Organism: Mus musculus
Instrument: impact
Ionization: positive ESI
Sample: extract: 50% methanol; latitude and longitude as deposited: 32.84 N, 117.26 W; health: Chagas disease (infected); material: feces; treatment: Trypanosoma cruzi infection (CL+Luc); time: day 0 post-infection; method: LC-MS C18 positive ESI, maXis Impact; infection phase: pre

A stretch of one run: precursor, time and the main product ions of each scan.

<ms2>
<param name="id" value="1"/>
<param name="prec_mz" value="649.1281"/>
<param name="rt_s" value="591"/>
<mz>87.0495 99.0852 108.0913 115.0785 117.0953 157.1260 175.1369 233.1771 377.2151 389.2532 447.2952 505.3389 609.3816 647.4587</mz>
<int>47.9 46.4 53.2 39.7 100.0 62.5 62.5 51.9 34.8 52.5 59.2 50.5 45.9 37.4</int>
</ms2>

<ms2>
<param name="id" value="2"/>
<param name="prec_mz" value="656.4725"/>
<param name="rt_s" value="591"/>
<mz>117.0947 175.1361 380.2485 389.2523 403.2517 432.2755 447.2948 505.3373 653.4271 653.6779 653.7665 653.9278 654.0982 654.4316</mz>
<int>65.8 44.5 39.6 55.1 33.3 43.4 53.5 35.3 100.0 67.1 46.1 43.5 39.7 45.1</int>
</ms2>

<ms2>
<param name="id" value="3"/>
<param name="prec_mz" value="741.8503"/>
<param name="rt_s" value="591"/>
<mz>87.0478 99.0843 108.0906 115.0799 117.0952 133.0897 157.1261 175.1367 505.3273 687.4532 687.7845 726.8209 727.1531 739.4693</mz>
<int>27.7 30.8 29.6 43.7 100.0 33.3 27.0 63.8 27.7 33.1 24.5 24.7 23.5 20.8</int>
</ms2>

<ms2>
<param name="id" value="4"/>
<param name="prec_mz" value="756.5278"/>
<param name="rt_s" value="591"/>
<mz>117.0947 380.2474 409.2711 409.7723 438.2887 438.7897 447.2958 467.3123 467.8139 496.3319 496.8346 525.3538 525.8577 554.3730</mz>
<int>55.0 53.0 79.2 45.5 97.3 56.0 55.0 100.0 57.0 70.8 46.2 72.4 49.9 46.9</int>
</ms2>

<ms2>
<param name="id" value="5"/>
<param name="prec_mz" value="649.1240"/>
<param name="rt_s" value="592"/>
<mz>87.0482 108.0899 115.0791 117.0940 157.1261 175.1354 233.1787 389.2545 435.2597 447.2939 505.3320 563.3745 621.4224 647.4514</mz>
<int>38.0 50.8 37.6 100.0 38.4 72.9 32.3 69.5 41.4 66.7 49.6 35.4 32.6 32.1</int>
</ms2>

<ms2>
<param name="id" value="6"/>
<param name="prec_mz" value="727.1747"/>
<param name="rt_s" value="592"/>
<mz>87.0481 115.0797 117.0949 133.0892 157.1265 175.1356 381.2394 391.2320 446.2899 447.2883 505.3333 672.7776 673.1080 724.1190</mz>
<int>76.6 60.5 92.1 100.0 85.7 77.4 51.7 50.4 56.6 51.9 50.2 53.8 70.8 68.3</int>
</ms2>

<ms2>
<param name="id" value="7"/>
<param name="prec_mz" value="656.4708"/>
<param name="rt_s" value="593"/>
<mz>117.0940 175.1382 377.2191 389.2533 403.2531 432.2712 447.2946 461.2927 490.3133 505.3366 653.4278 653.6761 653.9266 654.4347</mz>
<int>100.0 72.1 62.9 95.4 70.7 73.7 83.6 75.9 61.2 61.0 95.0 68.4 54.3 67.6</int>
</ms2>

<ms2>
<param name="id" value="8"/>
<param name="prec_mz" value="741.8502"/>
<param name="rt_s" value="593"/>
<mz>87.0495 99.0852 115.0785 117.0945 133.0900 157.1266 175.1378 233.1798 447.2957 549.3503 726.8160 727.1497 739.2626 739.4936</mz>
<int>36.0 54.5 37.6 100.0 28.3 32.2 76.9 34.3 25.7 30.7 24.8 38.9 26.7 41.8</int>
</ms2>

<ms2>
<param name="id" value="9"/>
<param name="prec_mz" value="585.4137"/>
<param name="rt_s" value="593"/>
<mz>99.0834 108.0919 117.0949 157.1247 175.1370 389.2512 402.2560 429.2839 433.2855 447.2956 491.3137 505.3339 563.3857 583.8850</mz>
<int>40.7 38.1 74.8 46.7 62.2 81.1 50.4 48.7 48.1 100.0 35.3 82.0 38.4 38.4</int>
</ms2>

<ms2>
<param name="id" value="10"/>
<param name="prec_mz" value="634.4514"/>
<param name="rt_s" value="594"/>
<mz>99.0842 108.0901 117.0946 157.1253 175.1359 389.2525 447.2948 505.3367 563.3751 621.4192 631.4114 631.6633 631.9142 632.1636</mz>
<int>30.0 33.8 58.9 28.3 37.7 36.3 40.8 35.5 32.4 30.5 89.5 100.0 82.3 49.8</int>
</ms2>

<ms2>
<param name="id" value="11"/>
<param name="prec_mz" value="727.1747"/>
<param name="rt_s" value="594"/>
<mz>99.0861 117.0948 133.0890 157.1264 175.1362 177.1177 233.1766 389.2549 391.2320 447.2899 505.3299 672.7767 673.4482 712.1419</mz>
<int>62.0 100.0 43.8 75.8 98.9 39.7 58.9 48.5 45.8 40.5 55.2 43.0 42.5 40.3</int>
</ms2>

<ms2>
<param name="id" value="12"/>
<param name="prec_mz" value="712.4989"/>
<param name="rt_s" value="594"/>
<mz>87.0489 108.0907 115.0799 117.0947 133.0905 175.1339 177.1153 233.1776 477.3051 658.4382 695.4542 709.4708 710.4796 710.7302</mz>
<int>65.0 43.8 61.2 100.0 51.3 60.8 45.6 50.5 43.4 46.1 49.1 73.9 67.8 43.0</int>
</ms2>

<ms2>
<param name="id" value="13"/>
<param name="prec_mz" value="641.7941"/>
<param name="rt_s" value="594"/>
<mz>117.0950 175.1357 233.1781 380.2487 381.2398 389.2511 409.2656 410.2614 439.2833 447.2919 468.3013 497.3241 505.3371 526.3412</mz>
<int>66.7 47.2 45.4 45.2 52.7 85.5 48.6 62.5 64.7 100.0 57.0 45.9 47.3 48.3</int>
</ms2>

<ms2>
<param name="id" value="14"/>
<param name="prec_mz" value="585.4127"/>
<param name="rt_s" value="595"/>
<mz>99.0859 115.0806 117.0938 175.1378 284.8092 389.2500 402.2610 431.2846 433.2746 447.2894 491.3203 505.3385 563.3749 583.8800</mz>
<int>61.3 46.6 82.2 75.4 46.6 96.4 94.2 49.2 84.3 100.0 56.5 71.2 50.3 88.0</int>
</ms2>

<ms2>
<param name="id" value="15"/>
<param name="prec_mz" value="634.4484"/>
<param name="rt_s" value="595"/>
<mz>108.0897 115.0799 117.0954 157.1257 175.1367 389.2530 409.2672 447.2958 505.3354 563.3755 621.4202 631.4108 631.6630 631.9147</mz>
<int>42.2 43.8 83.2 46.3 57.5 64.3 43.3 88.3 62.4 50.0 42.9 83.6 100.0 64.5</int>
</ms2>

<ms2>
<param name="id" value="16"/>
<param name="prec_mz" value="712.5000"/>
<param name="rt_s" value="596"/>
<mz>87.0502 99.0845 115.0801 117.0945 133.0898 157.1241 175.1369 389.2494 417.2649 447.2883 505.3333 709.4690 710.4734 710.9799</mz>
<int>51.9 57.9 48.5 96.1 75.5 57.9 100.0 58.4 48.0 45.8 51.7 64.9 57.6 54.2</int>
</ms2>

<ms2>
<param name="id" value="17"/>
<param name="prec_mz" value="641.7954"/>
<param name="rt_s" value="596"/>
<mz>117.0945 175.1364 371.2428 380.2469 389.2532 409.2662 410.2603 438.2886 439.2801 447.2932 468.3010 497.3220 505.3356 563.3763</mz>
<int>94.5 54.7 44.6 46.2 85.5 53.2 57.4 56.0 84.0 100.0 50.0 63.6 68.2 55.3</int>
</ms2>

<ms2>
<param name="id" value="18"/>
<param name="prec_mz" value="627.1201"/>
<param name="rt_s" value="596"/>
<mz>117.0948 133.0895 175.1364 380.2488 388.2453 389.2525 405.2463 409.2667 417.2656 446.2874 447.2941 475.3093 504.3262 505.3372</mz>
<int>94.5 48.1 62.6 48.7 46.0 93.6 57.8 58.0 78.7 64.9 100.0 59.4 66.4 71.7</int>
</ms2>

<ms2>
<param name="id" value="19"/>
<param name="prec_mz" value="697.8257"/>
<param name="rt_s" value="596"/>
<mz>87.0479 89.0647 99.0853 117.0944 133.0893 157.1264 175.1365 233.1767 417.2721 419.2632 695.4686 695.7238 695.9702 696.2206</mz>
<int>14.0 15.5 15.4 33.2 17.6 16.2 28.6 16.0 13.4 14.4 29.4 26.7 71.0 100.0</int>
</ms2>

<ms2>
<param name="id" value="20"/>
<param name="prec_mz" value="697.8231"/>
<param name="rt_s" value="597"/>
<mz>87.0484 108.0898 117.0952 157.1258 175.1365 419.2626 424.2742 447.2944 505.3358 679.4531 695.4720 695.7255 695.9681 696.2203</mz>
<int>25.9 17.5 33.6 17.3 23.6 17.5 18.4 17.3 16.9 17.0 27.9 24.8 84.5 100.0</int>
</ms2>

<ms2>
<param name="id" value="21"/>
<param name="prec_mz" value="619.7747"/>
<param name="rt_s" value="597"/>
<mz>87.0487 108.0899 115.0794 117.0943 157.1260 175.1364 233.1767 347.2059 389.2521 405.2469 447.2954 505.3353 540.0080 563.3743</mz>
<int>49.9 57.3 33.6 81.5 43.5 51.0 37.6 38.9 67.5 40.4 100.0 67.3 62.2 51.2</int>
</ms2>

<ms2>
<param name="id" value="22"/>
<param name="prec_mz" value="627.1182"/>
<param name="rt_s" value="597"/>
<mz>117.0958 175.1367 380.2470 388.2479 389.2535 405.2463 409.2673 417.2677 438.2904 446.2875 447.2952 475.3103 504.3286 505.3360</mz>
<int>68.2 55.4 43.4 60.3 76.3 49.8 45.3 69.3 58.3 67.4 100.0 67.4 43.1 49.0</int>
</ms2>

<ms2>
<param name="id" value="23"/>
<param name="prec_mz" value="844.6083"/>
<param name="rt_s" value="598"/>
<mz>389.2533 447.2952 505.3364 563.3771 621.4200 679.4600 790.1948 790.5276 790.8630 841.5827 841.9179 842.2503 842.5803 842.9160</mz>
<int>21.1 19.6 22.3 26.6 18.2 19.0 33.5 47.5 24.5 50.5 57.5 100.0 90.1 65.9</int>
</ms2>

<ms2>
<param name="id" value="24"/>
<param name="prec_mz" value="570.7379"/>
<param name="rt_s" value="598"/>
<mz>115.0818 117.0957 157.1228 283.2841 311.3199 313.2034 389.2525 447.2932 505.3345 563.3810</mz>
<int>33.6 79.0 36.5 75.6 37.4 58.8 100.0 71.4 58.0 83.6</int>
</ms2>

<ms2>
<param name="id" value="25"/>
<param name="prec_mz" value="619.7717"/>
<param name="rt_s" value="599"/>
<mz>87.0484 108.0904 117.0956 137.1108 157.1265 175.1372 313.2016 389.2550 395.2504 447.2946 505.3349 540.0069 563.3788 593.3904</mz>
<int>51.7 46.2 100.0 33.4 47.7 37.8 35.4 77.7 34.2 77.3 65.9 63.9 54.4 32.3</int>
</ms2>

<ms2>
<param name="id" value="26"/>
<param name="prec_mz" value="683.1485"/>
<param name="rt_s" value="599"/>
<mz>99.0852 108.0914 115.0794 117.0950 133.0899 157.1251 175.1364 233.1785 388.2478 389.2514 447.2940 505.3380 679.4549 679.6919</mz>
<int>49.3 61.9 62.0 100.0 44.4 53.3 82.7 46.1 43.4 55.2 60.5 42.4 78.7 59.0</int>
</ms2>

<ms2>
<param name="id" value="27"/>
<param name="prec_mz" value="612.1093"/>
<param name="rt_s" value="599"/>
<mz>117.0948 366.2338 389.2516 395.2539 409.2700 419.2635 424.2784 447.2957 453.2975 482.3153 511.3385 609.4022 609.6497 609.9025</mz>
<int>100.0 45.6 63.0 46.5 63.6 65.3 59.7 78.9 54.9 51.3 40.9 72.6 44.7 44.8</int>
</ms2>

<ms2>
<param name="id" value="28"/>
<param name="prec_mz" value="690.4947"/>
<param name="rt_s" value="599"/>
<mz>117.0956 133.0890 175.1372 389.2526 447.2976 454.2849 483.3106 512.3293 634.0965 634.4301 687.4551 687.7858 688.1214 688.4554</mz>
<int>100.0 58.6 80.5 51.4 62.6 69.9 62.7 54.5 71.1 64.4 95.2 69.6 76.2 63.7</int>
</ms2>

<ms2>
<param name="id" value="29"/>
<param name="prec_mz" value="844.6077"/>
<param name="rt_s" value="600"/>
<mz>186.1286 447.2961 505.3374 563.3768 621.4240 737.5028 790.1921 790.5285 790.8633 841.5849 841.9201 842.2509 842.5824 842.9184</mz>
<int>13.9 19.3 17.7 17.3 15.5 13.6 26.4 35.2 25.9 58.7 93.7 100.0 86.9 46.8</int>
</ms2>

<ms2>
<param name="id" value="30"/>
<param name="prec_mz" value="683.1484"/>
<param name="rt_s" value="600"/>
<mz>87.0493 89.0646 99.0857 115.0801 117.0943 133.0900 157.1259 175.1364 446.2862 447.2928 505.3332 563.3784 621.4230 679.4559</mz>
<int>52.6 51.4 69.6 61.1 100.0 57.2 53.0 93.8 50.8 87.4 58.8 77.1 51.3 92.4</int>
</ms2>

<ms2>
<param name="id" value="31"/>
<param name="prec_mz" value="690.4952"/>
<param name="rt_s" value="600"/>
<mz>117.0948 133.0893 175.1367 380.2495 389.2534 425.2639 447.2960 454.2859 483.3033 505.3338 512.3287 668.1183 668.4484 688.1205</mz>
<int>76.3 54.9 83.3 52.8 100.0 70.2 89.8 70.0 55.5 64.0 59.0 55.4 91.9 55.9</int>
</ms2>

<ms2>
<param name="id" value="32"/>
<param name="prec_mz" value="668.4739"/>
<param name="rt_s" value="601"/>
<mz>99.0848 108.0901 115.0796 117.0945 157.1273 175.1360 389.2510 447.2930 477.3064 505.3379 563.3778 621.4219 665.4363 666.2094</mz>
<int>41.1 59.1 60.5 100.0 71.0 46.7 46.7 38.7 42.9 40.9 46.7 38.8 51.6 49.9</int>
</ms2>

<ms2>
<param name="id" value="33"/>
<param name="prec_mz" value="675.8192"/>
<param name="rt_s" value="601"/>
<mz>117.0952 133.0899 175.1360 389.2523 409.2687 432.2725 447.2940 490.3157 505.3377 673.1096 673.4524 673.7083 673.9555 674.2061</mz>
<int>24.5 15.5 18.5 16.4 15.0 16.0 21.6 16.5 14.7 22.8 29.1 17.1 83.6 100.0</int>
</ms2>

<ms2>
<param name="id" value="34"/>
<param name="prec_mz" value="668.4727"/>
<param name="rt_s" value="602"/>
<mz>87.0480 99.0852 108.0903 115.0789 117.0950 157.1250 175.1362 233.1763 389.2522 435.2572 447.2938 505.3357 563.3746 621.4201</mz>
<int>65.9 42.5 55.2 34.0 100.0 45.6 69.2 33.0 53.4 35.9 56.4 36.2 36.6 38.0</int>
</ms2>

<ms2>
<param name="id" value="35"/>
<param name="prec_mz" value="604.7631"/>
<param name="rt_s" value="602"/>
<mz>87.0495 108.0892 115.0797 117.0945 157.1254 175.1370 186.1285 233.1782 389.2528 419.2639 433.2794 447.2924 505.3374 563.3785</mz>
<int>48.4 62.9 53.9 82.8 33.8 63.6 39.1 32.8 89.7 32.5 68.6 100.0 75.6 52.3</int>
</ms2>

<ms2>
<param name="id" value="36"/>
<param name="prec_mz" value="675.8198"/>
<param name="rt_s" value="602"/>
<mz>117.0950 175.1363 233.1787 389.2540 403.2520 409.2700 432.2708 447.2931 461.2952 490.3126 673.4523 673.7133 673.9556 674.2075</mz>
<int>29.3 20.7 15.0 23.6 17.5 16.8 18.6 20.5 17.3 16.0 27.7 23.9 81.5 100.0</int>
</ms2>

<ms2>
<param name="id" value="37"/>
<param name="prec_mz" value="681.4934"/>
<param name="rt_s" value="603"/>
<mz>99.0852 117.0945 175.1367 389.2552 447.2949 505.3326 563.3771 621.4189 677.7823 678.1187 678.4503 678.7869 679.1229 679.4559</mz>
<int>18.3 24.1 18.8 23.5 26.7 19.5 20.8 18.4 67.7 100.0 77.2 37.5 17.4 34.4</int>
</ms2>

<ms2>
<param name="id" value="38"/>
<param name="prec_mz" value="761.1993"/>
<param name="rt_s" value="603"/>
<mz>117.0952 175.1379 389.2522 409.2690 438.2873 438.7898 447.2932 467.3113 467.8125 496.3320 496.8357 525.3513 525.8552 737.5035</mz>
<int>65.3 52.7 55.2 100.0 83.2 57.5 73.5 96.8 65.8 71.5 77.5 65.0 51.2 61.2</int>
</ms2>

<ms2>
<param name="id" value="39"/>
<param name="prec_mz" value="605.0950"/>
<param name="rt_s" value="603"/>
<mz>99.0850 108.0916 117.0948 157.1224 175.1355 389.2548 431.2841 433.2809 447.2938 491.3220 505.3385 549.3595 563.3777 603.4255</mz>
<int>66.7 63.3 85.2 36.2 56.5 71.3 40.6 38.0 94.7 46.2 60.5 46.5 82.5 100.0</int>
</ms2>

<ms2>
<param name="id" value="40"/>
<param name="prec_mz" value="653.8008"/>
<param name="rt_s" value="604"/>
<mz>87.0475 99.0849 108.0901 115.0797 117.0946 137.1118 157.1250 175.1362 233.1774 389.2510 447.2930 505.3346 651.9443 652.1948</mz>
<int>50.5 58.5 83.7 70.4 100.0 55.1 67.7 59.5 71.8 69.7 78.6 49.7 64.3 57.5</int>
</ms2>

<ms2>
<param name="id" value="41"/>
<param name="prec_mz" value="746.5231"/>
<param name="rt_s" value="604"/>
<mz>99.0847 108.0909 115.0801 117.0950 137.1103 157.1247 175.1364 233.1786 692.4606 743.5035 743.7479 744.0055 744.2531 744.5074</mz>
<int>49.4 58.9 58.9 88.0 43.0 52.2 69.4 55.3 39.3 100.0 60.2 68.9 41.3 42.2</int>
</ms2>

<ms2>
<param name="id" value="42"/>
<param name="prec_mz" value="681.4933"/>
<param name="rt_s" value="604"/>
<mz>117.0944 175.1365 389.2506 447.2945 461.2960 505.3356 563.3740 621.4188 677.7842 678.1160 678.4521 678.7877 679.1221 679.4550</mz>
<int>10.4 12.1 12.1 15.6 10.7 13.5 13.3 12.1 56.2 100.0 75.0 28.6 10.1 22.6</int>
</ms2>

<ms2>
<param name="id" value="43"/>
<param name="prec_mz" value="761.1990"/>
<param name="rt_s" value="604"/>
<mz>117.0959 175.1377 389.2529 409.2692 409.7699 438.2899 438.7933 447.2941 467.3115 467.8116 496.3297 525.3524 679.4599 737.5049</mz>
<int>75.2 60.9 50.1 68.7 53.0 100.0 60.5 71.6 87.1 50.5 59.1 77.3 54.8 49.9</int>
</ms2>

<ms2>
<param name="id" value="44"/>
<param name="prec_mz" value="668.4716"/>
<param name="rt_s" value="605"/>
<mz>99.0846 117.0950 133.0894 175.1359 380.2488 389.2533 410.2586 439.2812 447.2950 468.3013 497.3225 505.3365 563.3771 621.4208</mz>
<int>49.1 95.3 44.6 66.7 51.4 80.7 44.8 48.1 100.0 58.2 47.8 82.0 63.6 61.2</int>
</ms2>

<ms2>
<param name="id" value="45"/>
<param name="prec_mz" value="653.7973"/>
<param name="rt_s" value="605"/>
<mz>87.0494 108.0900 115.0796 117.0956 133.0907 157.1263 175.1371 233.1772 389.2524 447.2936 505.3367 563.3755 621.4201 652.1918</mz>
<int>37.5 64.8 47.5 100.0 40.8 58.2 76.7 45.1 62.9 74.8 50.2 59.5 45.5 70.7</int>
</ms2>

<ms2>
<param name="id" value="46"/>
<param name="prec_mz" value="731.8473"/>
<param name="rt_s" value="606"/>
<mz>87.0489 99.0850 115.0797 117.0950 133.0894 175.1341 233.1778 475.3055 482.3215 497.3169 677.4425 677.7853 683.1255 712.4731</mz>
<int>65.0 90.7 56.8 100.0 74.3 59.0 60.3 52.7 52.3 52.8 57.2 68.0 55.7 63.0</int>
</ms2>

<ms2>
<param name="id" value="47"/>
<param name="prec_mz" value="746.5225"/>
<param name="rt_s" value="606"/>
<mz>87.0488 99.0851 108.0897 115.0789 117.0948 157.1255 175.1359 447.2894 505.3329 621.4150 731.8234 743.4965 743.7502 744.0026</mz>
<int>43.8 64.0 43.7 45.5 100.0 80.4 79.5 52.0 57.9 52.0 59.5 54.6 61.0 74.5</int>
</ms2>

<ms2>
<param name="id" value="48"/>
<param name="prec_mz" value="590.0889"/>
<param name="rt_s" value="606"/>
<mz>108.0921 117.0954 157.1261 175.1345 233.1771 371.2424 380.2459 389.2524 447.2955 505.3335 563.3756 587.3942 587.5469 588.5537</mz>
<int>28.3 49.6 31.6 28.5 31.2 25.8 21.7 48.9 54.8 52.6 38.1 26.3 100.0 39.9</int>
</ms2>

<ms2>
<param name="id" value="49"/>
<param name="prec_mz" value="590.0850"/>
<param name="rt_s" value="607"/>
<mz>87.0491 99.0856 108.0914 117.0945 157.1255 175.1380 389.2541 409.2727 447.2939 467.3130 505.3377 563.3740 587.5530 588.5523</mz>
<int>25.2 44.8 41.9 81.9 35.0 37.4 67.4 30.9 70.2 24.0 54.8 51.1 100.0 51.3</int>
</ms2>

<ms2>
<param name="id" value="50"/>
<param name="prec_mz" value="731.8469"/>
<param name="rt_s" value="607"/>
<mz>87.0481 99.0851 108.0918 115.0794 117.0950 133.0892 157.1259 433.2807 447.2862 461.2927 505.3258 563.3717 677.7785 728.4947</mz>
<int>44.7 48.7 45.7 44.2 100.0 59.6 59.0 43.4 57.2 50.9 51.8 51.5 41.3 41.6</int>
</ms2>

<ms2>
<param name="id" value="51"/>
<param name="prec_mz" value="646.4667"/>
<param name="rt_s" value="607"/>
<mz>117.0943 175.1367 380.2477 388.2449 389.2534 405.2456 409.2689 417.2663 438.2872 446.2884 447.2951 475.3071 504.3271 505.3348</mz>
<int>92.3 60.4 57.5 64.6 100.0 69.8 54.9 69.3 57.8 93.1 87.6 61.2 59.0 62.0</int>
</ms2>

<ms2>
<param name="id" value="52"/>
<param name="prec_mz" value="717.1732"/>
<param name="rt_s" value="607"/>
<mz>99.0854 115.0795 117.0949 133.0902 157.1256 175.1364 233.1778 388.2486 417.2671 424.2749 662.7706 663.4398 668.7847 715.4654</mz>
<int>49.4 89.7 100.0 77.5 45.6 76.9 72.4 59.2 49.6 47.4 51.6 46.6 49.9 75.8</int>
</ms2>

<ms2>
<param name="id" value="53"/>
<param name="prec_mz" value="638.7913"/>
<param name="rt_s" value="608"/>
<mz>87.0497 108.0901 117.0950 157.1266 175.1370 389.2505 447.2923 505.3365 563.3751 635.1663 635.4196 635.6680 635.9195 637.1912</mz>
<int>46.3 54.5 95.3 60.6 91.2 60.5 69.6 55.1 56.3 72.3 100.0 77.3 52.3 53.5</int>
</ms2>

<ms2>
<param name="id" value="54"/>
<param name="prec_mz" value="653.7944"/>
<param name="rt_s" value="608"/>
<mz>117.0944 157.1244 175.1354 389.2520 417.2688 438.2910 446.2885 447.2936 467.3080 505.3357 563.3790 621.4203 651.9434 652.1948</mz>
<int>74.1 36.3 50.1 61.9 45.2 41.5 39.2 74.4 36.4 81.2 62.0 60.3 55.2 100.0</int>
</ms2>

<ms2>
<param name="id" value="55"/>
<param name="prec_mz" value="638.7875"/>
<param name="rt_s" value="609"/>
<mz>108.0900 117.0945 157.1263 175.1366 389.2521 447.2915 505.3350 563.3777 621.4227 635.1677 635.4175 635.6697 636.9343 637.1853</mz>
<int>48.1 69.2 43.3 85.1 70.9 82.0 67.1 46.6 59.4 50.4 100.0 61.8 40.6 44.8</int>
</ms2>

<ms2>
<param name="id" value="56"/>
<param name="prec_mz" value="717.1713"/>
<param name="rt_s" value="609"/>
<mz>87.0490 99.0850 117.0951 133.0906 157.1262 175.1373 177.1141 233.1790 417.2685 432.2737 453.2896 505.3356 563.3735 695.4568</mz>
<int>77.7 54.1 100.0 54.9 78.1 92.4 52.1 57.0 47.6 49.3 44.1 47.6 46.5 48.7</int>
</ms2>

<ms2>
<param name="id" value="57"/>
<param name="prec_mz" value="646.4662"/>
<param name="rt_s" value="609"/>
<mz>117.0952 175.1356 380.2480 388.2458 389.2523 405.2486 409.2692 417.2657 438.2894 446.2863 447.2922 475.3056 505.3334 563.3753</mz>
<int>89.0 62.3 59.8 90.5 93.8 71.4 60.1 85.3 51.7 100.0 90.7 67.1 82.2 55.8</int>
</ms2>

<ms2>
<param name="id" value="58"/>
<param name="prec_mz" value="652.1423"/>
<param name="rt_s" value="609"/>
<mz>99.0847 117.0951 175.1370 389.2498 405.2473 446.2874 447.2956 475.3097 505.3361 563.3746 621.4201 648.7672 649.1023 649.4351</mz>
<int>33.2 36.5 49.1 47.2 41.5 31.9 53.4 32.3 67.3 37.8 39.7 100.0 93.3 58.5</int>
</ms2>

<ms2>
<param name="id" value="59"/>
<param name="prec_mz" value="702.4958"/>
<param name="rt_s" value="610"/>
<mz>87.0495 99.0847 108.0901 115.0806 117.0948 133.0890 157.1247 175.1361 233.1784 447.2960 698.9874 699.4765 699.7231 699.9704</mz>
<int>44.5 44.3 46.9 47.3 100.0 41.8 45.1 41.5 36.8 48.2 49.8 91.2 59.2 72.4</int>
</ms2>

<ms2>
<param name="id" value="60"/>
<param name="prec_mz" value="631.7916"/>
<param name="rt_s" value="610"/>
<mz>117.0947 175.1366 361.2215 389.2536 395.2544 409.2700 419.2645 424.2732 438.2902 447.2953 453.2939 453.7947 482.3148 505.3345</mz>
<int>86.1 58.4 56.6 94.5 78.5 76.1 84.2 100.0 74.2 95.4 96.3 55.1 87.0 61.6</int>
</ms2>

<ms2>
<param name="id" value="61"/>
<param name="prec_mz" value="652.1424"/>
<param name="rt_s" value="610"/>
<mz>117.0949 175.1376 389.2515 438.2913 446.2884 447.2966 505.3397 563.3774 621.4198 648.4339 648.7654 649.1046 649.4346 649.7719</mz>
<int>28.2 22.7 33.3 19.0 21.7 45.8 32.6 38.8 24.2 36.7 88.5 100.0 33.0 24.6</int>
</ms2>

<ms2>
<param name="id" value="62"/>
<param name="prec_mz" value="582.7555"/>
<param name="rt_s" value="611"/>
<mz>117.0951 175.1368 331.2108 380.2489 389.2549 409.2698 409.7719 438.2901 438.7916 447.2922 467.3111 467.8115 496.3297 505.3351</mz>
<int>44.4 36.7 35.6 50.8 100.0 62.3 34.6 53.8 32.1 85.9 47.7 35.9 37.7 40.0</int>
</ms2>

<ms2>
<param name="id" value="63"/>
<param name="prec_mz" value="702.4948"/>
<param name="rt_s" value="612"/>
<mz>99.0845 115.0797 117.0952 133.0903 157.1268 175.1371 389.2525 447.2968 563.3775 699.4790 699.7233 699.9746 700.2262 700.4666</mz>
<int>42.9 57.1 100.0 49.5 54.8 60.0 41.5 55.8 41.4 75.0 74.5 74.8 49.4 44.6</int>
</ms2>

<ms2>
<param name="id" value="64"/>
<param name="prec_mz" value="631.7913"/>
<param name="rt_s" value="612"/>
<mz>117.0951 175.1360 361.2228 366.2352 380.2480 389.2538 395.2541 409.2678 419.2633 424.2747 438.2897 447.2954 453.2939 482.3180</mz>
<int>87.0 56.2 59.5 60.7 69.4 89.0 76.6 94.9 70.0 100.0 63.3 86.2 85.0 66.1</int>
</ms2>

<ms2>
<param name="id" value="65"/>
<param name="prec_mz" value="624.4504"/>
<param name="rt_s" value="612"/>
<mz>87.0483 99.0840 108.0903 117.0953 157.1254 166.1324 175.1368 389.2501 447.2887 491.3223 505.3344 540.0081 621.4229 622.0301</mz>
<int>4.7 4.7 8.3 12.1 7.4 4.5 9.8 5.4 7.6 4.9 6.8 12.6 6.7 100.0</int>
</ms2>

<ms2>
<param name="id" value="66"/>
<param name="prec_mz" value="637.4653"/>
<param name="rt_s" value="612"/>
<mz>117.0947 389.2533 419.2623 447.2925 453.2952 505.3353 563.3749 593.3925 621.4184 634.4271 634.9178 635.1673 635.4183 635.6703</mz>
<int>46.9 59.7 36.4 48.7 31.1 52.9 40.2 31.1 36.6 36.8 56.6 100.0 78.9 40.2</int>
</ms2>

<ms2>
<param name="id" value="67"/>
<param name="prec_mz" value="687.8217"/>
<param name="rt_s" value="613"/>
<mz>87.0480 89.0654 108.0910 115.0799 117.0959 175.1374 233.1766 447.2964 563.3774 684.7151 684.9619 685.2128 685.4632 685.7086</mz>
<int>23.9 20.3 21.1 22.4 30.9 19.9 20.6 25.5 19.7 34.0 71.7 96.0 100.0 41.0</int>
</ms2>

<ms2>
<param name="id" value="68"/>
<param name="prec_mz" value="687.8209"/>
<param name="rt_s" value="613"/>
<mz>87.0484 108.0908 115.0807 117.0949 157.1260 175.1374 447.2910 505.3365 684.4590 684.7170 684.9644 685.2165 685.4650 685.7141</mz>
<int>43.8 33.6 33.8 61.1 48.6 47.6 40.6 39.6 36.6 51.2 99.1 95.9 100.0 51.5</int>
</ms2>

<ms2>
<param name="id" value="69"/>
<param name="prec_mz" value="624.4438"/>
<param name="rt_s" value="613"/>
<mz>99.0849 117.0962 157.1259 175.1369 375.2339 389.2503 447.2950 460.3058 477.9883 505.3350 540.0057 563.3762 621.4167 622.0298</mz>
<int>4.3 12.6 6.7 8.2 5.5 8.5 11.3 5.2 4.9 6.4 9.0 5.7 11.3 100.0</int>
</ms2>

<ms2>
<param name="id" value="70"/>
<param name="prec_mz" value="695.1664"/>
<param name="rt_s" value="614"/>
<mz>117.0946 374.2274 380.2468 389.2526 403.2519 432.2723 438.2911 447.2927 461.2919 490.3132 638.7650 639.0994 639.4354 693.4621</mz>
<int>90.4 61.2 59.7 93.5 89.6 68.0 68.0 100.0 98.3 72.0 62.7 67.5 70.5 83.8</int>
</ms2>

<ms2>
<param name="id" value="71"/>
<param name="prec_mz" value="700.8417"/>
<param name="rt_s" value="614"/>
<mz>99.0846 117.0948 175.1371 389.2545 447.2927 461.2949 505.3325 679.4655 697.1310 697.4647 697.8010 698.1342 698.4751 698.9894</mz>
<int>12.1 21.4 15.6 14.7 23.3 14.6 16.5 15.2 68.3 100.0 73.5 28.3 22.8 12.6</int>
</ms2>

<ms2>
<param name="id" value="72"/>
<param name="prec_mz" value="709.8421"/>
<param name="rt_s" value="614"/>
<mz>117.0946 175.1366 389.2510 396.2435 425.2661 447.2935 454.2876 483.3077 541.3483 687.4632 687.7986 688.1343 688.4661 707.4669</mz>
<int>24.0 23.1 26.4 28.9 23.6 26.8 27.5 30.1 19.8 90.0 100.0 63.5 29.8 20.0</int>
</ms2>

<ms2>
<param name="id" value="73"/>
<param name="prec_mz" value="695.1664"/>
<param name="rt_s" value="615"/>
<mz>117.0954 133.0897 374.2296 389.2531 403.2542 409.2704 432.2734 438.2891 447.2950 461.2945 490.3144 505.3362 519.3336 692.7939</mz>
<int>100.0 56.3 69.6 85.6 80.2 64.5 96.4 56.2 71.8 70.3 67.7 54.8 60.9 55.8</int>
</ms2>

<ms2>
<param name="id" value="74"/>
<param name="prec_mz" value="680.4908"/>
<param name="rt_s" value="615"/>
<mz>117.0952 175.1370 380.2472 381.2411 389.2557 410.2610 438.2892 439.2815 447.2933 468.3075 505.3365 677.4554 678.1161 678.4483</mz>
<int>100.0 48.5 47.4 47.2 57.8 75.4 48.5 56.1 53.3 50.8 48.3 53.1 60.8 48.4</int>
</ms2>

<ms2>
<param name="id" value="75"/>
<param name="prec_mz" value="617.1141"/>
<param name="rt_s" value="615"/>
<mz>117.0952 373.2412 375.2360 380.2498 389.2556 402.2616 409.2705 431.2830 433.2802 438.2908 447.2968 460.3056 491.3225 505.3359</mz>
<int>67.2 66.3 56.5 62.5 82.8 100.0 65.9 81.2 79.3 51.8 89.9 90.4 53.3 58.4</int>
</ms2>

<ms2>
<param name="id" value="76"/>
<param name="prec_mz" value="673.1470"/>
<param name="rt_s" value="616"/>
<mz>87.0488 99.0853 108.0902 115.0793 117.0944 157.1270 175.1381 233.1788 389.2551 447.2940 505.3343 563.3777 621.4246 671.4416</mz>
<int>28.6 26.0 36.2 25.1 55.4 35.3 47.8 24.3 48.0 46.3 34.9 44.6 29.3 100.0</int>
</ms2>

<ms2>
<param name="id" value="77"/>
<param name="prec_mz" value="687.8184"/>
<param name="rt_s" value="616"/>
<mz>99.0851 117.0949 389.2541 438.2894 447.2943 468.3044 505.3328 563.3793 621.4196 679.4634 684.7188 684.9664 685.2151 685.4670</mz>
<int>71.1 90.5 89.0 53.6 100.0 51.5 61.8 68.2 69.4 54.5 64.9 72.8 85.6 69.4</int>
</ms2>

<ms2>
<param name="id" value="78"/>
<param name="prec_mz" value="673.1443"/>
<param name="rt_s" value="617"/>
<mz>108.0896 115.0793 117.0954 157.1261 175.1376 389.2523 446.2856 447.2944 475.3116 504.3341 505.3366 563.3774 621.4163 671.4420</mz>
<int>42.2 38.1 99.9 46.2 63.7 74.9 46.9 77.8 36.0 38.6 63.2 49.3 50.9 100.0</int>
</ms2>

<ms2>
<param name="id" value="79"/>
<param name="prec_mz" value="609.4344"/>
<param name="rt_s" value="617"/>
<mz>87.0497 108.0899 115.0795 117.0955 157.1266 175.1353 233.1783 313.1983 389.2538 409.2723 438.2919 447.2961 505.3344 563.3749</mz>
<int>39.0 42.7 34.4 72.0 42.9 54.8 42.7 38.7 49.3 36.0 30.8 100.0 78.1 62.2</int>
</ms2>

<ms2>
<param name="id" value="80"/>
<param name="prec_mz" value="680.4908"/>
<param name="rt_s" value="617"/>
<mz>117.0958 380.2484 381.2410 389.2534 391.2330 409.2715 410.2583 439.2819 447.2957 467.3096 468.3027 496.3316 497.3235 678.4485</mz>
<int>76.2 54.9 58.2 60.8 56.7 62.9 60.6 66.8 69.5 54.6 100.0 49.6 56.0 53.3</int>
</ms2>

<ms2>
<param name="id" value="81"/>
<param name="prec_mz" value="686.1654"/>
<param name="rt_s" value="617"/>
<mz>117.0940 389.2520 410.2603 447.2951 468.3010 505.3374 563.3736 621.4194 679.4629 681.4427 682.4554 682.7919 683.1245 683.4579</mz>
<int>16.6 20.1 15.3 20.7 15.3 19.3 15.4 15.4 22.5 13.7 56.4 100.0 77.9 31.0</int>
</ms2>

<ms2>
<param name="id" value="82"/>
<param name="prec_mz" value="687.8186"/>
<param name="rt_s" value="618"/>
<mz>117.0941 175.1370 389.2517 410.2573 439.2806 447.2982 468.3041 497.3229 505.3401 563.3786 621.4202 679.4607 685.2145 685.4651</mz>
<int>75.5 64.4 65.6 57.4 79.9 100.0 59.1 80.7 72.6 58.9 61.4 73.7 69.3 63.2</int>
</ms2>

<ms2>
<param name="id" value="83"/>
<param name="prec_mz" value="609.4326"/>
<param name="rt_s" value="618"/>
<mz>87.0482 108.0903 117.0952 175.1366 389.2532 409.2702 438.2933 447.2973 505.3392 563.3760</mz>
<int>32.5 35.3 53.0 50.9 71.5 42.3 37.3 100.0 51.4 57.5</int>
</ms2>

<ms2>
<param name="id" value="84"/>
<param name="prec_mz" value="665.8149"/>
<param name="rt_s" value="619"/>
<mz>117.0950 380.2498 389.2523 409.2711 417.2646 446.2866 447.2931 475.3088 504.3296 662.9497 663.2004 663.4497 663.7021 663.9531</mz>
<int>29.3 20.8 23.4 27.2 22.4 28.2 22.3 25.5 21.6 82.9 94.3 100.0 42.5 21.2</int>
</ms2>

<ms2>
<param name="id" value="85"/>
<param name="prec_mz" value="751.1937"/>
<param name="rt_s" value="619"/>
<mz>87.0488 99.0853 115.0790 117.0961 133.0895 175.1357 389.2530 395.2516 447.2926 505.3369 672.7947 673.1202 736.4980 749.5214</mz>
<int>47.9 64.7 56.4 100.0 61.7 93.8 58.8 43.9 73.2 58.1 45.9 64.0 84.1 86.4</int>
</ms2>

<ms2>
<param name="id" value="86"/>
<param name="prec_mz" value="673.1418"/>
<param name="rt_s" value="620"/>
<mz>117.0960 157.1264 175.1368 389.2543 409.2706 438.2903 446.2867 447.2969 504.3344 505.3361 563.3781 621.4214 637.4160 671.4454</mz>
<int>74.2 49.7 48.7 85.4 53.1 56.6 59.0 100.0 47.1 76.0 69.9 72.9 48.2 59.4</int>
</ms2>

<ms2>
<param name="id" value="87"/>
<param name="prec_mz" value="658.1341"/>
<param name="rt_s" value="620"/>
<mz>87.0488 108.0910 115.0800 117.0953 157.1257 175.1375 233.1804 389.2551 438.2934 447.2967 453.2981 505.3330 563.3804 621.4174</mz>
<int>51.0 67.9 54.8 100.0 58.7 80.5 57.3 81.9 50.1 68.8 57.8 71.4 67.8 67.3</int>
</ms2>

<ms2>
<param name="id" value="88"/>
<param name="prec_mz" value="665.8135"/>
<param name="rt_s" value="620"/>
<mz>117.0952 175.1373 380.2500 388.2478 389.2533 409.2696 417.2653 446.2885 447.2946 475.3092 662.9489 663.2020 663.4487 663.7028</mz>
<int>28.2 25.7 25.5 26.8 26.0 31.3 25.2 31.4 44.1 26.7 67.3 100.0 94.5 62.8</int>
</ms2>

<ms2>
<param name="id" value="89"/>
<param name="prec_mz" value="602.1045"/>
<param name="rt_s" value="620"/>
<mz>117.0953 313.2021 351.2284 371.2443 380.2501 389.2535 409.2706 409.7701 438.2922 438.7959 447.2947 467.3118 467.8134 505.3377</mz>
<int>49.3 47.1 47.1 43.8 66.0 96.8 75.2 47.0 85.8 40.5 100.0 81.9 41.6 56.3</int>
</ms2>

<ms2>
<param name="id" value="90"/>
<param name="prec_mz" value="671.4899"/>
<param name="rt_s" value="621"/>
<mz>117.0955 175.1373 389.2513 417.2680 438.2930 447.2941 475.3105 505.3358 563.3793 621.4169 667.7800 668.1171 668.4519 668.7866</mz>
<int>51.3 35.6 46.4 48.6 33.7 69.9 31.8 54.5 39.3 39.0 52.0 100.0 89.5 53.4</int>
</ms2>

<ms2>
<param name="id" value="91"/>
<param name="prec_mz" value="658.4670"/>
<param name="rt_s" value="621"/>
<mz>117.0953 175.1382 389.2559 409.2697 419.2658 438.2897 447.2963 467.3102 482.3179 505.3372 511.3375 563.3724 621.4205 651.4327</mz>
<int>78.2 60.7 77.2 51.1 60.0 47.5 100.0 46.9 56.7 65.9 48.5 54.3 73.3 52.4</int>
</ms2>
